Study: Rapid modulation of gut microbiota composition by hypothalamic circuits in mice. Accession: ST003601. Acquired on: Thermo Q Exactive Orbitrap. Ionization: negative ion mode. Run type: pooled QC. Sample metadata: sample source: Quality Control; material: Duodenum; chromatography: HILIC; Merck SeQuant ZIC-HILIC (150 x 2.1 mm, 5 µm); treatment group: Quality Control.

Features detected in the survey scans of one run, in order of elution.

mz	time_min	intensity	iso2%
165.0314	12.62	2.6e4	-
66.0097	12.68	1.3e5	-
303.1309	12.68	9.2e4	-
62.9853	12.68	3.3e4	-
312.9290	12.68	2.5e4	-
282.0358	12.73	6.9e5	-
246.1094	12.73	3.9e5	-
451.2671	12.73	2.3e5	-
350.0238	12.73	1.4e5	-
299.0260	12.73	1.0e5	-
140.0128	12.73	7.6e4	-
229.0103	12.73	5.1e4	-
487.2153	12.79	1.5e5	-
130.0633	12.79	1.3e5	-
102.0205	12.79	9.3e4	-
163.0412	12.79	6.3e4	-
156.0063	12.79	4.7e4	-
160.0415	12.79	3.9e4	-
232.0941	12.84	4.7e5	-
90.9815	12.84	4.0e5	-
68.9958	12.84	3.8e5	-
179.0570	12.84	3.6e5	-
242.0521	12.84	3.6e5	-
274.1041	12.84	2.3e5	-
133.0103	12.84	1.4e5	-
143.0361	12.84	5.5e4	-
312.0254	12.84	5.0e4	-
227.1405	12.84	3.7e4	-
171.0786	12.84	2.4e4	-
248.9219	12.89	2.6e5	-
187.9425	12.89	2.1e5	-
133.0220	12.89	1.3e5	-
336.5956	12.89	1.3e5	-
188.9825	12.89	7.8e4	-
249.9421	12.89	6.6e4	-
63.9925	12.89	5.1e4	-
246.9878	12.89	4.7e4	-
186.9347	12.89	3.7e4	-
228.0645	12.89	3.2e4	-
182.9231	12.89	2.9e4	-
115.0049	12.95	4.5e5	-
175.0733	12.95	4.3e5	-
142.9762	12.95	3.9e5	-
301.1303	12.95	1.6e5	-
177.0414	12.95	7.1e4	-
78.9592	12.95	7.0e4	-
336.8877	12.95	4.7e4	-
82.9466	12.95	4.3e4	-
157.0516	12.95	3.7e4	-
216.0992	13.00	5.8e5	-
175.0257	13.00	2.6e5	-
133.0205	13.00	1.4e5	-
159.9663	13.00	1.3e5	-
216.9288	13.00	1.3e5	-
174.9478	13.00	1.1e5	-
147.0310	13.00	1.0e5	-
90.9860	13.00	7.7e4	-
189.0522	13.00	7.1e4	-
245.9470	13.00	4.0e4	-
125.0257	13.00	3.3e4	-
164.9580	13.05	6.8e5	-
131.0474	13.05	6.0e5	-
276.1199	13.05	2.0e5	-
165.0414	13.05	1.8e5	-
232.9444	13.05	1.5e5	-
229.9374	13.05	1.2e5	-
339.1160	13.05	9.8e4	-
154.9294	13.05	8.9e4	-
321.0872	13.05	5.9e4	-
254.9261	13.05	5.1e4	-
88.9886	13.05	4.3e4	-
156.9263	13.05	3.6e4	-
238.0205	13.05	3.2e4	-
172.0274	13.05	2.4e4	-
134.8663	13.11	2.9e5	-
232.9315	13.11	2.2e5	-
233.0782	13.11	2.0e5	-
235.9262	13.11	1.3e5	-
157.9772	13.11	1.3e5	-
363.1517	13.11	8.0e4	-
413.1787	13.11	7.9e4	-
233.9302	13.11	6.8e4	-
162.9835	13.11	6.5e4	-
259.0219	13.11	6.1e4	-
437.2517	13.11	4.4e4	-
187.8617	13.11	4.1e4	-
224.0418	13.11	3.8e4	-
136.0526	13.11	3.4e4	-
414.0433	13.11	3.3e4	-
191.0204	13.11	3.3e4	-
129.9770	13.16	2.5e5	-
268.0784	13.16	1.8e5	-
116.9299	13.16	1.4e5	-
130.9585	13.16	1.0e5	-
284.9155	13.16	7.5e4	-
144.9246	13.16	6.7e4	-
267.9525	13.16	5.0e4	-
221.9032	13.16	4.5e4	-
249.9349	13.16	3.8e4	-
403.3068	13.16	3.0e4	-
246.1094	13.22	5.0e5	-
235.9538	13.22	3.7e5	-
91.0285	13.22	3.2e5	-
180.9739	13.22	1.9e5	-
202.0841	13.22	1.7e5	-
181.9481	13.22	1.3e5	-
182.9976	13.22	1.2e5	-
119.9482	13.22	9.3e4	-
160.8431	13.22	5.9e4	-
197.9638	13.22	5.7e4	-
180.9319	13.22	5.4e4	-
107.9951	13.22	5.3e4	-
132.8691	13.27	5.1e5	-
136.8644	13.27	1.5e5	-
217.9922	13.27	1.3e5	-
226.9967	13.27	5.1e4	-
236.9536	13.27	4.5e4	-
115.0161	13.27	4.4e4	-
158.9920	13.27	4.0e4	-
118.9053	13.27	4.0e4	-
326.9036	13.27	3.3e4	-
166.0154	13.27	3.2e4	-
129.0319	13.27	2.6e4	-
267.1459	13.32	5.7e5	-
91.0284	13.32	3.1e5	-
306.1305	13.32	8.0e4	-
371.2664	13.32	6.8e4	-
61.9864	13.32	4.7e4	-
125.0368	13.32	4.1e4	-
229.1558	13.32	3.5e4	-
90.9814	13.38	3.8e5	-
390.1630	13.38	8.6e4	-
310.9321	13.38	8.5e4	-
148.0449	13.43	4.0e5	-
354.0727	13.43	1.7e5	-
259.0045	13.43	4.2e4	-
162.0501	13.43	3.8e4	-
174.0998	13.43	2.6e4	-
273.0200	13.48	5.6e5	-
91.0272	13.48	4.3e5	-
319.0911	13.48	2.9e5	-
317.0102	13.48	2.4e5	-
292.0720	13.48	2.3e5	-
75.5269	13.48	2.1e5	-
333.0594	13.48	2.0e5	-
78.9583	13.48	1.0e5	-
255.0099	13.48	9.1e4	-
294.0695	13.48	8.2e4	-
152.9968	13.48	5.4e4	-
295.2279	13.48	4.8e4	-
362.0508	13.48	4.1e4	-
386.0334	13.54	4.3e5	-
370.0885	13.54	4.0e5	-
90.9800	13.54	2.6e5	-
297.2434	13.54	2.8e4	-
149.0479	13.59	8.0e4	-
438.0753	13.59	6.0e4	-
161.0578	13.64	5.7e5	-
262.1041	13.64	1.7e5	-
303.1310	13.64	9.9e4	-
194.9248	13.64	5.4e4	-
143.0723	13.64	3.4e4	-
172.0989	13.64	2.4e4	-
606.0740	13.70	5.3e5	-
273.1201	13.70	4.4e5	-
133.0103	13.70	8.1e4	-
319.1259	13.70	6.8e4	-
159.9663	13.70	6.4e4	-
98.0255	13.70	5.6e4	-
185.0938	13.70	4.1e4	-
86.0000	13.75	3.1e5	-
248.9219	13.75	2.3e5	-
229.0052	13.75	9.0e4	-
72.9933	13.75	7.4e4	-
454.3036	13.75	4.6e4	-
126.9062	13.75	3.9e4	-
91.0975	13.75	3.1e4	-
259.1045	13.80	3.4e5	-
218.0788	13.80	2.3e5	-
136.8643	13.80	1.6e5	-
540.0530	13.80	9.8e4	-
322.0449	13.80	8.1e4	-
90.9855	13.80	7.0e4	-
192.0343	13.80	5.6e4	-
188.9824	13.80	3.7e4	-
210.9697	13.80	3.5e4	-
158.9921	13.80	3.1e4	-
390.8704	13.80	2.9e4	-
158.0469	13.80	2.5e4	-
182.9825	13.86	1.5e5	-
423.0814	13.86	9.6e4	-
435.2364	13.86	8.4e4	-
289.1153	13.86	8.2e4	-
262.9895	13.86	4.1e4	-
232.9255	13.86	3.3e4	-
403.3065	13.86	3.2e4	-
132.8691	13.91	5.6e5	-
218.9641	13.91	2.3e5	-
182.9978	13.91	1.3e5	-
142.9828	13.91	1.1e5	-
